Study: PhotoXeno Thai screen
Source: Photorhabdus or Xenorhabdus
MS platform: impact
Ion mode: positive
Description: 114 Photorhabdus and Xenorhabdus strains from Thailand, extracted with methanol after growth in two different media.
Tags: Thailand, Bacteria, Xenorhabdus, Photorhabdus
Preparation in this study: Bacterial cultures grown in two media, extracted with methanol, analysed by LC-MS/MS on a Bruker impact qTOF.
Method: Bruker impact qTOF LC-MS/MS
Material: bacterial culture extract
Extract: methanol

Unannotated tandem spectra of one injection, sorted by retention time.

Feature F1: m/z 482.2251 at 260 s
- Abundant (40-100%): 307.1804, 482.2278
- Less abundant (10-40%): 308.1837
- Low abundance (0-10%): 116.0694, 209.1191, 213.1236, 309.1877, 353.1852

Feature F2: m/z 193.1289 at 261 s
- Abundant (40-100%): 164.1068
- Less abundant (10-40%): 108.0797, 120.0798, 136.1116, 150.0908, 165.1101, 176.1073
- Low abundance (0-10%): 105.0686, 140.0698, 148.1112

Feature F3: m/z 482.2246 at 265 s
- Abundant (40-100%): 155.0810, 183.1491, 337.2232
- Less abundant (10-40%): 116.0697, 127.0858, 211.1443, 240.1707, 252.1343, 365.2181, 480.2812

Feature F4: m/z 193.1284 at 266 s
- Abundant (40-100%): 164.1069
- Less abundant (10-40%): 120.0798, 136.1112, 150.0905, 165.1098, 176.1076
- Low abundance (0-10%): 108.0793, 122.0591, 148.1112, 151.0940

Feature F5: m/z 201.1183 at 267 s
- Abundant (40-100%): 199.1226
- Less abundant (10-40%): 98.0584, 103.0520, 118.0640, 125.0694, 129.0687, 130.0642, 143.0717, 158.0849, 170.0957

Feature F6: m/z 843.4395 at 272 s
- Abundant (40-100%): 213.1232, 230.1132, 284.1246, 360.1909, 496.2763, 843.4417
- Less abundant (10-40%): 155.0819, 245.1255, 383.1924, 397.2082

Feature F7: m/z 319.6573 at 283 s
- Abundant (40-100%): 110.0701
- Less abundant (10-40%): 116.0695, 144.0444, 154.0858, 168.1013, 227.1137, 229.1325, 245.1283, 277.1346, 316.1671

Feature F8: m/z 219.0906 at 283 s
- Abundant (40-100%): 108.0545, 118.0646, 158.0845, 171.0918
- Less abundant (10-40%): 103.0537, 106.0644, 117.0552, 120.0796, 157.0756, 191.0855

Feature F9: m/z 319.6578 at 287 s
- Abundant (40-100%): 110.0703, 227.1140, 245.1283
- Less abundant (10-40%): 120.0804, 168.1022, 229.1317, 288.1544
- Low abundance (0-10%): 122.0954, 207.1123, 316.1657

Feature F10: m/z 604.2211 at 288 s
- Abundant (40-100%): 197.1284, 213.1235, 296.1968
- Less abundant (10-40%): 116.0696, 169.1335, 217.1335, 229.0972, 245.1286, 360.1923, 395.2657

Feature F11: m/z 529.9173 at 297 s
- Abundant (40-100%): 213.1234
- Less abundant (10-40%): 326.2071
- Low abundance (0-10%): 116.0700, 211.1434, 214.1261, 360.1920, 391.2339, 419.2281, 526.2681, 527.2708

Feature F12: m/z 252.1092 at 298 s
- Abundant (40-100%): 130.0639, 213.0475, 224.1191, 252.1118
- Less abundant (10-40%): 142.0634, 143.0612, 149.1084, 154.0662, 209.1088, 214.0553

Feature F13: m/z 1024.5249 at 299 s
- Abundant (40-100%): 213.1234, 491.2493
- Less abundant (10-40%): 212.1040, 229.1552, 284.1243, 344.1809, 440.2506, 492.2521, 1021.4854
- Low abundance (0-10%): 755.3896

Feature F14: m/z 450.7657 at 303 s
- Abundant (40-100%): 116.0698, 130.0855, 149.0730, 213.1223, 394.2282, 450.7704
- Less abundant (10-40%): 110.0707, 173.0706, 361.1913, 394.7278

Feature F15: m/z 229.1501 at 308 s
- Abundant (40-100%): 116.0697, 181.0973
- Less abundant (10-40%): 106.0640, 125.0689, 130.0662, 140.1048, 144.0455, 156.0792, 157.0759, 182.0803

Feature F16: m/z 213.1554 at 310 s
- Abundant (40-100%): 144.0440, 170.0961, 198.0914
- Less abundant (10-40%): 98.0589, 114.0911, 115.0532, 116.0488, 128.0617, 140.1424, 168.0803

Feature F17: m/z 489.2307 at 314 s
- Abundant (40-100%): 116.0696, 213.1232
- Less abundant (10-40%): 120.0801, 173.1285, 201.1235
- Low abundance (0-10%): 117.0733, 174.0553, 214.1266, 251.1214, 316.1859

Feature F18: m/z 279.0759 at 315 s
- Abundant (40-100%): 132.0108
- Less abundant (10-40%): 104.0151, 117.0561, 118.0649, 130.0644, 162.0383, 191.0861, 192.0926, 220.0885, 249.0696

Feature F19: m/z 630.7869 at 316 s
- Abundant (40-100%): 330.2021
- Less abundant (10-40%): 116.0696, 155.0810, 183.1493, 211.1439, 229.0973, 327.1658, 331.2050, 512.2864
- Low abundance (0-10%): 212.1036

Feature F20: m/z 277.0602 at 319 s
- Abundant (40-100%): 120.0799, 132.0105
- Less abundant (10-40%): 117.0562, 118.0636, 130.0645, 154.0855, 192.0932, 196.1333, 220.0878, 233.2018

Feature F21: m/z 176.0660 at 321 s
- Abundant (40-100%): 118.0647, 130.0647, 131.0602
- Less abundant (10-40%): 103.0525, 117.0566, 119.0686, 128.0493, 129.0505, 132.0434, 145.0769

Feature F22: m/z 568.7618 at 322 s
- Abundant (40-100%): 186.1239, 214.1186
- Less abundant (10-40%): 201.1234, 213.1236, 284.1242, 299.1004, 312.1548, 397.2083, 413.2220, 428.1425

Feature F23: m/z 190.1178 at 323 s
- Abundant (40-100%): 103.0530, 120.0800, 163.0867
- Less abundant (10-40%): 107.0485, 108.0796, 118.0648, 144.0446, 150.0893, 164.0897, 164.1075

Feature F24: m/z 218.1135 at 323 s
- Abundant (40-100%): 105.0325, 120.0797
- Less abundant (10-40%): 103.0532, 128.0608, 129.0692, 143.0837, 153.0696, 155.0840, 171.0802, 199.0754

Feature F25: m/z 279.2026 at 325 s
- Abundant (40-100%): 192.0932, 220.0886
- Less abundant (10-40%): 118.0641, 120.0781, 144.0439, 191.0866, 202.0779, 203.0857, 233.1647, 276.1149

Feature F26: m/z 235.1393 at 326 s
- Abundant (40-100%): 104.0516, 118.0645, 120.0800, 157.0764
- Less abundant (10-40%): 103.0529, 117.0564, 126.0905, 130.0647, 164.0746, 186.1130

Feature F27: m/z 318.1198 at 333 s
- Abundant (40-100%): 300.1132
- Less abundant (10-40%): 116.0693, 130.0648, 144.0445, 222.0663, 301.1158
- Low abundance (0-10%): 129.1011, 156.0440, 164.1081, 193.1337

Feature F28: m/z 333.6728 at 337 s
- Abundant (40-100%): 144.0440, 284.1159
- Less abundant (10-40%): 118.0642, 130.0633, 143.0259, 168.0649, 188.1186, 189.0322, 285.1220, 330.1234

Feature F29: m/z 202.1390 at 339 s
- Abundant (40-100%): 132.1013
- Less abundant (10-40%): 142.1228, 154.1207
- Low abundance (0-10%): 100.9416, 103.0516, 104.0508, 116.9750, 128.0496, 143.1249, 190.0775

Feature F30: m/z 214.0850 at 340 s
- Abundant (40-100%): 166.0868
- Less abundant (10-40%): 98.0584, 103.0526, 115.0533, 124.1105, 138.0912, 164.0705, 165.1033, 168.0806, 180.1015

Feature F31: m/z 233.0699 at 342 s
- Abundant (40-100%): 100.0740, 104.0495, 118.0636, 120.0792, 130.0646, 157.0757, 186.1173, 187.0868, 214.0566, 229.1682

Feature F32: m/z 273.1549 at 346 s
- Abundant (40-100%): 155.0632, 156.0676
- Less abundant (10-40%): 118.0643, 128.0521, 145.0761, 157.0699, 162.0372, 189.0481
- Low abundance (0-10%): 130.0640, 190.0512

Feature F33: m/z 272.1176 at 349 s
- Abundant (40-100%): 272.1209
- Less abundant (10-40%): 100.0742, 128.0515, 143.0593, 144.0439, 145.0755, 155.0630, 156.0679, 162.0383, 189.0476

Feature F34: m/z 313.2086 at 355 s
- Abundant (40-100%): 144.0444, 223.2170
- Less abundant (10-40%): 120.0796, 130.0643, 184.1330, 224.2199, 313.2121
- Low abundance (0-10%): 116.0481, 138.1178, 168.0645

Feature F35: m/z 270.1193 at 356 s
- Abundant (40-100%): 100.0745, 143.0596
- Less abundant (10-40%): 111.0544, 116.0486, 118.0643, 163.0867, 226.1338, 267.1851
- Low abundance (0-10%): 144.0629, 229.1329

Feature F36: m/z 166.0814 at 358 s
- Abundant (40-100%): 103.0532, 120.0802
- Less abundant (10-40%): 108.0793
- Low abundance (0-10%): 104.9947, 105.0427, 106.0640, 119.0480, 121.0795, 122.0926, 131.0470

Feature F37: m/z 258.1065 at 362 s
- Abundant (40-100%): 110.0590, 120.0804, 185.1076, 255.1855
- Less abundant (10-40%): 138.0545, 144.0437, 186.1116, 213.1019, 240.1616, 256.1889

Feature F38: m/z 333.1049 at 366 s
- Abundant (40-100%): 120.0799, 130.0647, 144.0437, 331.2385
- Less abundant (10-40%): 116.0699, 130.0855, 147.1121, 171.1495, 185.1645, 315.0977

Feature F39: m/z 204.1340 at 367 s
- Abundant (40-100%): 116.0483, 144.0438
- Less abundant (10-40%): 145.0475
- Low abundance (0-10%): 103.0530, 117.0522, 120.0789, 160.0203

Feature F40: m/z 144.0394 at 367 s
- Abundant (40-100%): 116.0479
- Less abundant (10-40%): 102.0114, 103.0552, 104.0481, 105.0449, 115.0541, 117.0714, 118.0650, 144.0420
- Low abundance (0-10%): 118.9657

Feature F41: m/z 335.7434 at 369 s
- Abundant (40-100%): 147.1122, 171.1491, 185.1647, 213.1599, 260.1966, 333.2538
- Less abundant (10-40%): 129.1012, 130.0854, 199.1445, 261.1997

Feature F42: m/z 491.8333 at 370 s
- Abundant (40-100%): 491.8370
- Less abundant (10-40%): 116.0700, 185.1281, 213.1234, 284.1980, 388.2546
- Low abundance (0-10%): 256.2023, 275.1693, 383.2659, 487.3227

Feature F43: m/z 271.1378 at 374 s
- Abundant (40-100%): 163.0867, 191.1178, 228.1016, 256.0961
- Less abundant (10-40%): 112.0745, 128.0688, 143.0591, 192.1214, 212.1078, 229.1069

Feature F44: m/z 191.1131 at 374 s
- Abundant (40-100%): 163.0866
- Less abundant (10-40%): 135.0911
- Low abundance (0-10%): 106.0640, 107.0590, 108.0797, 118.0640, 135.0548, 163.1224, 164.0901

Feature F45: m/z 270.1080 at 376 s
- Abundant (40-100%): 112.0749, 176.1306, 191.1180
- Less abundant (10-40%): 128.0698, 140.0706, 143.0596, 146.0599, 163.0854, 228.1034, 254.1284

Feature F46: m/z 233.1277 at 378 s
- Abundant (40-100%): 116.0506, 144.0437, 163.1236, 179.1547, 205.1695, 206.1775
- Less abundant (10-40%): 118.0660, 149.0735, 176.1302, 177.1381

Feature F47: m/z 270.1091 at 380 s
- Abundant (40-100%): 176.1305
- Less abundant (10-40%): 100.0747, 112.0743, 143.0581, 148.0987, 163.0873, 175.1235, 177.1332, 191.1183, 267.1846

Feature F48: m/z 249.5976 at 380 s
- Abundant (40-100%): 104.0522, 130.0857
- Less abundant (10-40%): 105.0691, 116.0695, 147.0466, 164.0748, 200.1281
- Low abundance (0-10%): 106.0473, 140.1056, 204.1522

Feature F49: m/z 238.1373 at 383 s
- Abundant (40-100%): 105.0683, 117.0564, 235.2187
- Less abundant (10-40%): 103.0527, 118.0639, 140.0492, 144.0456, 165.0692, 211.0876, 212.1092

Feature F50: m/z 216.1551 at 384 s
- Abundant (40-100%): 132.1010
- Less abundant (10-40%): 115.0532, 128.0607, 134.0195, 140.0482, 143.0842, 146.0600, 167.0623, 191.0874, 202.0318

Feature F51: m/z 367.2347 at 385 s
- Abundant (40-100%): 365.2242, 367.2371
- Less abundant (10-40%): 120.0802, 130.0649, 144.0433, 158.0601, 195.0918, 232.1328, 261.1595, 353.1497

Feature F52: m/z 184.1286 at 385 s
- Abundant (40-100%): 106.0629, 108.0797, 115.0539, 117.0691, 136.1116
- Less abundant (10-40%): 105.0328, 110.0586, 120.0804, 121.0882, 134.0957

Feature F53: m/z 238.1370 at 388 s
- Abundant (40-100%): 149.1066, 235.2172
- Less abundant (10-40%): 150.1103, 192.1622, 236.2206
- Low abundance (0-10%): 105.0682, 108.0786, 109.0752, 117.0567, 152.1433

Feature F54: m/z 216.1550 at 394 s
- Abundant (40-100%): 146.1168
- Less abundant (10-40%): 115.0532, 128.0615, 132.1012, 147.1187, 156.1384
- Low abundance (0-10%): 97.0629, 129.0683, 143.0848, 170.0977

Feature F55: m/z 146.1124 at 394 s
- Abundant (40-100%): 103.0530
- Less abundant (10-40%): 104.0562, 116.0474, 117.0549, 118.0667, 131.0476
- Low abundance (0-10%): 101.0383, 113.0277, 121.0163, 132.0508

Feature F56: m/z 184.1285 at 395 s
- Abundant (40-100%): 115.0528
- Less abundant (10-40%): 116.0491, 142.0647, 170.0606
- Low abundance (0-10%): 102.9942, 107.0103, 109.0025, 110.0600, 118.9428, 138.0815

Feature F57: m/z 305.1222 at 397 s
- Abundant (40-100%): 182.0838, 183.0907
- Less abundant (10-40%): 125.0050, 181.0763
- Low abundance (0-10%): 117.0595, 118.0406, 120.0793, 154.0644, 156.1381, 169.0755

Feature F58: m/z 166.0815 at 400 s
- Abundant (40-100%): 103.0526, 120.0798
- Less abundant (10-40%): 115.0533, 123.0030, 140.0468
- Low abundance (0-10%): 104.9939, 112.0773, 114.0362, 121.0805, 135.0890

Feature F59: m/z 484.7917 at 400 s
- Abundant (40-100%): 238.1414, 270.1133
- Less abundant (10-40%): 116.0701, 132.1010, 271.1159, 297.1879, 297.6885, 345.7133, 346.2141
- Low abundance (0-10%): 213.1602

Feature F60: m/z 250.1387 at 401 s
- Abundant (40-100%): 120.0796
- Less abundant (10-40%): 103.0200, 103.0531, 146.1170, 166.0859
- Low abundance (0-10%): 121.0827, 130.0651, 157.0882, 188.1099, 228.1026

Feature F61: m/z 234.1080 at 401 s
- Abundant (40-100%): 119.0486
- Less abundant (10-40%): 104.0479, 117.0559, 118.0640, 119.0704, 130.0642, 144.0428, 160.1121, 188.1063
- Low abundance (0-10%): 120.0461

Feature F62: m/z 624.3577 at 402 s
- Abundant (40-100%): 169.1339, 197.1284, 227.1030, 281.1856, 326.1714
- Less abundant (10-40%): 116.0694, 213.1238, 327.1752, 380.2540, 441.2343

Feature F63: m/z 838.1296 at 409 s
- Abundant (40-100%): 245.1132
- Less abundant (10-40%): 246.1167, 583.3228, 653.3610
- Low abundance (0-10%): 453.2449, 455.2648, 584.3274, 654.3632, 827.4254, 838.1348

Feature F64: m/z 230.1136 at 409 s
- Abundant (40-100%): 128.0699, 198.1122
- Less abundant (10-40%): 143.0685, 156.1010, 160.0969, 170.1179, 181.0964, 184.1120, 228.1031
- Low abundance (0-10%): 212.1077

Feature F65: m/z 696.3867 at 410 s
- Abundant (40-100%): 245.1137
- Less abundant (10-40%): 200.1396, 213.1225, 228.1340, 246.1161, 473.2767, 480.2824, 583.3203
- Low abundance (0-10%): 516.8088, 584.3291

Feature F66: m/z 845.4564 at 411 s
- Abundant (40-100%): 245.1132, 843.3958
- Less abundant (10-40%): 653.3642, 845.4577
- Low abundance (0-10%): 173.1279, 213.1246, 246.1160, 326.2088, 453.2401, 843.4904

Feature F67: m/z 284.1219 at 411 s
- Abundant (40-100%): 104.0521, 120.0801, 130.0640, 191.0856, 192.0931, 220.0887, 282.1956
- Less abundant (10-40%): 128.0701, 203.0854, 234.1123

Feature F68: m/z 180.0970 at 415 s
- Abundant (40-100%): 103.0531, 120.0799
- Less abundant (10-40%): 121.0831
- Low abundance (0-10%): 101.0030, 104.0563, 105.0422, 121.0650

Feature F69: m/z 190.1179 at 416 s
- Abundant (40-100%): 103.0532, 120.0796, 163.0866, 164.1067
- Less abundant (10-40%): 118.0651, 133.0871, 138.1268, 144.0446, 148.1115, 150.0872

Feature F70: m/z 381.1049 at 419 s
- Abundant (40-100%): 144.0448, 232.1942, 293.2005, 379.2373
- Less abundant (10-40%): 132.0444, 145.0751, 189.1389, 291.1868, 295.1445, 323.1743

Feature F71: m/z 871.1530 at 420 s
- Abundant (40-100%): 344.1815
- Less abundant (10-40%): 227.1028, 345.1847, 583.3235, 653.3608, 654.3645, 871.1553
- Low abundance (0-10%): 453.2450, 584.3268, 842.9821

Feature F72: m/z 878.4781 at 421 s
- Abundant (40-100%): 344.1823
- Less abundant (10-40%): 227.1019, 345.1852, 453.2426, 653.3642, 654.3625, 671.8732, 672.3726, 878.4809
- Low abundance (0-10%): 230.1142

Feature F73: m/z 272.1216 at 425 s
- Abundant (40-100%): 214.0856
- Less abundant (10-40%): 105.0326, 117.0694, 158.0597, 170.0958, 199.1236, 212.1070, 215.0886, 241.1728
- Low abundance (0-10%): 168.0807

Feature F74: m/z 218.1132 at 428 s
- Abundant (40-100%): 115.0531, 128.0616, 142.0652, 143.0850, 170.0963
- Less abundant (10-40%): 116.0568, 129.0670, 154.0667, 155.0714, 191.0851

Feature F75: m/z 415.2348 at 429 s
- Abundant (40-100%): 415.2374
- Less abundant (10-40%): 116.0696, 149.0227, 156.1371, 279.1852, 309.1606
- Low abundance (0-10%): 213.0992, 310.1623, 324.1813, 397.1966

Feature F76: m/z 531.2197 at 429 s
- Abundant (40-100%): 116.0698, 120.0792, 213.1228, 272.1125, 391.1611
- Less abundant (10-40%): 107.0478, 129.1012, 144.0418, 174.1287, 359.1952

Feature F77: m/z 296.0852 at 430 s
- Abundant (40-100%): 247.1818
- Less abundant (10-40%): 130.0654, 179.1190, 203.1164, 204.1256, 205.1322, 248.1841, 293.1863, 294.1939
- Low abundance (0-10%): 156.1375

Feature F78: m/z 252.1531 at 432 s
- Abundant (40-100%): 120.0796, 143.0598
- Less abundant (10-40%): 103.0524, 116.0490, 144.0631
- Low abundance (0-10%): 121.0827, 128.0486, 129.0591, 156.0448, 222.1032

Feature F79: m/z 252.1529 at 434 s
- Abundant (40-100%): 143.0601
- Less abundant (10-40%): 105.0325, 120.0798, 252.1537
- Low abundance (0-10%): 116.0489, 128.0484, 130.0638, 144.0627, 156.0422, 224.1183

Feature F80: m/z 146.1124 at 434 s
- Abundant (40-100%): 103.0532
- Less abundant (10-40%): 102.0526, 104.0554, 105.0428, 115.0536, 143.0709, 144.0405
- Low abundance (0-10%): 116.9105, 118.0650, 131.0496

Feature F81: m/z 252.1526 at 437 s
- Abundant (40-100%): 105.0319, 120.0797
- Less abundant (10-40%): 143.0599
- Low abundance (0-10%): 103.0530, 106.0342, 121.0644, 128.0483, 144.0581, 164.0686, 235.0740

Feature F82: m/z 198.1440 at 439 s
- Abundant (40-100%): 98.0578, 100.0745, 107.0485, 124.1117, 134.9535, 154.0741
- Less abundant (10-40%): 108.0792, 115.0531, 125.1134, 150.9996

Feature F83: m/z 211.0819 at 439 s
- Abundant (40-100%): 115.0527, 169.0758, 193.0764
- Less abundant (10-40%): 98.0583, 140.0495, 154.0715, 167.0608, 168.0675, 170.0794
- Low abundance (0-10%): 194.0790

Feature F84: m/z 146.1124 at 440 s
- Abundant (40-100%): 103.0529
- Less abundant (10-40%): 95.0479, 104.0577, 115.0535, 116.9070, 118.0622, 125.9370, 128.0472, 131.0483, 134.9192

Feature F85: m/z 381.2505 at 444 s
- Abundant (40-100%): 381.2531
- Less abundant (10-40%): 120.0793, 245.2007, 275.1749
- Low abundance (0-10%): 118.0650, 174.0908, 188.1105, 275.2023, 276.1776, 293.2022

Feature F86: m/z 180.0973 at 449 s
- Abundant (40-100%): 103.0529, 120.0795
- Less abundant (10-40%): 121.0641
- Low abundance (0-10%): 97.9668, 101.0027, 102.0451, 104.0564, 105.0437, 115.0527, 121.0833

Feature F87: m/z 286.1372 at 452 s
- Abundant (40-100%): 114.0905, 143.0598, 252.1134
- Less abundant (10-40%): 224.1180, 253.1188, 284.1391
- Low abundance (0-10%): 116.0490, 144.0634, 225.1217, 226.1325

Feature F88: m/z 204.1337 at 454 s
- Abundant (40-100%): 103.0520, 120.0797
- Less abundant (10-40%): 105.0693, 108.9905, 113.0135, 114.0225, 121.0816, 128.1053, 144.0863, 157.1318

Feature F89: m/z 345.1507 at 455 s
- Abundant (40-100%): 120.0798, 144.0443, 180.1024
- Less abundant (10-40%): 121.0831, 155.0698
- Low abundance (0-10%): 116.0472, 121.0651, 181.1066, 204.1358, 343.1287

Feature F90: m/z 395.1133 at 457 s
- Abundant (40-100%): 292.0906
- Less abundant (10-40%): 275.1394, 293.0934, 320.0852
- Low abundance (0-10%): 120.0808, 186.1273, 264.0559, 291.0819, 294.0925, 321.0874

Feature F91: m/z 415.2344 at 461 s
- Abundant (40-100%): 415.2375
- Less abundant (10-40%): 309.1607
- Low abundance (0-10%): 120.0801, 144.0438, 149.0220, 157.9157, 279.1852, 310.1622, 354.1039, 355.1154

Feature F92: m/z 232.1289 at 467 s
- Abundant (40-100%): 146.1177
- Less abundant (10-40%): 120.0804, 125.0684, 128.0603, 130.0634, 155.0627, 170.0459, 172.0760, 186.1286, 213.1128

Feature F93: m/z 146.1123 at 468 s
- Abundant (40-100%): 103.0531
- Less abundant (10-40%): 102.0458, 104.0559, 117.0562, 131.0478, 143.0728
- Low abundance (0-10%): 95.0477, 105.0442, 108.9938, 118.0629

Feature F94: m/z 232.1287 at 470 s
- Abundant (40-100%): 146.1166
- Less abundant (10-40%): 105.0561, 111.0440, 125.0697, 129.0693, 144.0454, 147.1211, 182.1028, 197.1054, 228.0990

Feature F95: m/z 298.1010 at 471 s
- Abundant (40-100%): 105.0319, 264.1260, 295.1444
- Less abundant (10-40%): 97.0613, 117.0702, 120.0798, 163.0960, 178.1182, 263.1166, 282.0573

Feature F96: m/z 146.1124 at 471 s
- Abundant (40-100%): 103.0532
- Less abundant (10-40%): 95.0481, 104.0569, 107.9733, 117.0585, 119.0676, 131.0478, 143.0742
- Low abundance (0-10%): 115.0560, 144.0799

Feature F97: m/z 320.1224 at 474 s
- Abundant (40-100%): 143.0611, 150.0910
- Less abundant (10-40%): 118.9848, 130.9993, 144.0669, 152.9435, 162.9739, 214.0623, 240.0340, 303.1119

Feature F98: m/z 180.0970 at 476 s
- Abundant (40-100%): 103.0532, 120.0799
- Less abundant (10-40%): 101.0007, 121.0642, 121.0824
- Low abundance (0-10%): 97.9682, 104.0552, 115.0544, 117.0709, 124.0743

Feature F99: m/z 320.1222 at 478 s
- Abundant (40-100%): 320.1250
- Less abundant (10-40%): 120.0790, 143.0591, 150.0911
- Low abundance (0-10%): 118.0393, 162.9738, 204.0810, 229.0826, 279.1511, 292.1418

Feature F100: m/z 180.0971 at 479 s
- Abundant (40-100%): 103.0529, 120.0798
- Less abundant (10-40%): 101.0019, 115.0541
- Low abundance (0-10%): 97.9681, 104.0565, 108.0793, 116.0552, 119.0720, 121.0845

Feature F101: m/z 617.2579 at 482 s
- Abundant (40-100%): 320.1257
- Less abundant (10-40%): 116.0690, 321.1298
- Low abundance (0-10%): 198.1491, 257.1236, 272.1288, 295.2011, 321.1592, 613.3053, 614.2883

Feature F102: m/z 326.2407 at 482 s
- Abundant (40-100%): 152.9466, 255.0897, 282.1046, 310.0985
- Less abundant (10-40%): 107.0830, 120.0818, 134.9788, 154.1224, 245.1230, 311.0988

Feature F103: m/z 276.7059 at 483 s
- Abundant (40-100%): 121.0638, 191.0848, 192.0930, 201.1015, 220.0888, 229.1330
- Less abundant (10-40%): 122.0670, 129.0683, 203.0852, 230.1395

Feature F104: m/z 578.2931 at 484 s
- Abundant (40-100%): 249.1231, 269.1287, 310.1919, 338.1856, 366.1813
- Less abundant (10-40%): 213.1238, 241.1334, 270.1315, 311.1942, 339.1895

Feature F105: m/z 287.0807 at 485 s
- Abundant (40-100%): 228.2319, 253.0434, 254.0504, 269.0747
- Less abundant (10-40%): 120.0435, 130.0658, 144.0434, 227.0292, 255.0539, 270.0765

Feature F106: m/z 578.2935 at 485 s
- Abundant (40-100%): 249.1233, 269.1284, 310.1910, 338.1858
- Less abundant (10-40%): 213.1231, 241.1332, 270.1322, 311.1940, 339.1887, 366.1815

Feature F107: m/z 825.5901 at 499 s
- Abundant (40-100%): 326.2439, 439.3279
- Less abundant (10-40%): 196.1334, 213.1599, 327.2465, 440.3313, 552.4120
- Low abundance (0-10%): 185.1648, 553.4139, 665.4943

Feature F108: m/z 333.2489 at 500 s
- Abundant (40-100%): 179.9635, 213.1609, 252.1543
- Less abundant (10-40%): 105.0330, 109.1006, 147.1127, 171.1493, 220.1697, 253.1593, 326.2437

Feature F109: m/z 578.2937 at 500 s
- Abundant (40-100%): 269.1285, 310.1921, 338.1860
- Less abundant (10-40%): 213.1238, 241.1337, 249.1239, 270.1317, 339.1896, 366.1817
- Low abundance (0-10%): 463.2342

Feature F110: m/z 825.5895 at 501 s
- Abundant (40-100%): 326.2440, 439.3275
- Less abundant (10-40%): 196.1328, 213.1600, 327.2468, 440.3314, 552.4119
- Low abundance (0-10%): 185.1647, 553.4127, 665.4941

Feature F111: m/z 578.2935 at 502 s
- Abundant (40-100%): 269.1284, 310.1912, 338.1861
- Less abundant (10-40%): 213.1235, 241.1336, 249.1237, 270.1315, 339.1887, 366.1810, 463.2325

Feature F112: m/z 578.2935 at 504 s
- Abundant (40-100%): 269.1286, 338.1863, 366.1808
- Less abundant (10-40%): 213.1238, 241.1336, 249.1236, 270.1314, 310.1915, 339.1894, 463.2326

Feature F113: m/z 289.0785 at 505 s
- Abundant (40-100%): 172.0252
- Less abundant (10-40%): 130.0647, 143.9931, 173.0277
- Low abundance (0-10%): 128.0528, 128.9815, 145.9875, 174.0212, 211.1447, 213.1368

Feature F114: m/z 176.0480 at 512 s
- Abundant (40-100%): 160.0217
- Less abundant (10-40%): 143.0723, 161.0283
- Low abundance (0-10%): 115.0533, 116.0490, 117.0559, 130.0640, 132.0804, 133.0108, 162.0177

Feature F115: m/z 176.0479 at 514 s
- Abundant (40-100%): 160.0217
- Less abundant (10-40%): 117.0558, 143.0718, 161.0281
- Low abundance (0-10%): 115.0544, 116.0481, 128.0497, 130.0640, 133.0097, 162.0179

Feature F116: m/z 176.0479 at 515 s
- Abundant (40-100%): 160.0219
- Less abundant (10-40%): 117.0562, 143.0729, 161.0280
- Low abundance (0-10%): 101.0016, 116.0490, 130.0641, 133.0100, 144.0788, 162.0176

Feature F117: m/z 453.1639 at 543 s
- Abundant (40-100%): 453.1673
- Less abundant (10-40%): 142.0872, 144.0435, 185.1660, 196.1330, 213.1567, 220.1674, 276.7103, 277.2127, 326.2393

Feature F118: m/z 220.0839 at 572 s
- Abundant (40-100%): 191.0854
- Less abundant (10-40%): 189.0703, 190.0763, 192.0919
- Low abundance (0-10%): 105.0319, 115.0524, 165.0709, 193.0949, 203.0847, 204.0938
